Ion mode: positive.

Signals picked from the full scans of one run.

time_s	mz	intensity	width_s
809	302.982	2.2e1	7
809	101.076	1.2e1	4
809	114.019	1.0e1	5
809	417.235	8.1e0	7
810	443.334	2.4e1	3
810	163.991	4.1e0	4
811	128.953	1.6e1	4
811	153.969	6.1e0	4
811	539.189	3.1e1	11
812	115.966	2.7e1	17
812	505.250	2.0e1	4
812	102.131	8.1e0	8
812	483.267	2.2e1	4
812	130.964	7.1e0	5
813	140.959	1.4e1	4
813	100.009	2.1e1	6
813	579.193	5.1e0	5
814	101.507	1.2e1	10
814	746.539	5.1e0	5
815	125.969	9.1e0	4
815	245.886	1.5e1	4
815	578.192	1.2e1	10
815	108.966	6.1e0	7
815	110.517	5.1e0	4
816	256.920	1.1e1	5
816	335.263	7.1e0	6
816	241.892	3.5e1	7
816	505.260	2.1e1	4
816	158.001	6.1e0	5
817	144.986	1.5e1	7
817	245.879	1.8e1	6
817	137.970	9.5e0	3
817	117.969	9.0e0	5
817	126.972	5.1e0	4
817	146.976	4.1e0	4
818	270.098	2.2e1	4
818	182.200	4.1e0	4
818	145.957	2.2e1	5
818	156.992	1.2e1	6
818	149.986	9.1e0	3
818	114.975	3.0e0	4
819	243.887	3.7e1	6
819	447.259	3.6e1	3
819	284.919	3.4e1	5
819	188.979	9.1e0	3
819	140.998	3.5e1	7
819	101.072	1.9e1	8
820	286.899	1.2e1	4
821	144.980	2.1e1	3
822	286.915	1.7e1	4
822	271.098	1.1e1	4
822	491.276	8.1e0	5
822	391.816	5.1e0	6
822	791.614	4.1e0	4
822	540.208	1.0e1	7
822	160.980	6.1e0	7
822	153.957	5.1e0	4
823	100.015	1.9e1	4
823	256.912	1.6e1	6
823	140.953	1.4e1	4
823	102.125	7.1e0	7
823	154.970	2.6e1	4
823	313.898	1.3e1	4
823	526.422	8.1e0	5
823	102.132	7.5e0	5
824	239.879	1.0e1	4
824	241.888	3.2e1	20
824	165.991	2.2e1	6
824	128.956	9.1e0	8
825	110.523	5.1e0	6
825	128.952	1.0e1	6
826	531.386	7.1e0	7
826	422.390	6.1e0	3
827	196.001	7.1e0	6
827	839.592	4.1e0	3
827	160.975	4.1e0	5
828	145.956	2.6e1	9
828	112.975	1.2e1	3
828	124.963	1.1e1	4
828	101.012	1.1e1	15
828	566.579	5.1e0	4
829	100.011	2.6e1	7
829	256.911	1.2e1	6
829	101.968	5.1e0	5
829	102.128	8.1e0	14
829	337.257	7.0e0	6
829	126.980	5.1e0	3
830	114.017	1.2e1	11
831	658.511	1.3e1	9
831	708.506	6.1e0	4
831	131.531	6.1e0	4
831	110.022	2.4e1	5
831	272.886	4.1e0	5
832	245.884	2.4e1	3
832	113.017	3.4e1	12
832	165.986	2.3e1	6
832	125.973	1.0e1	4
832	285.919	7.1e0	6
833	466.438	6.1e0	3
833	110.518	5.1e0	5
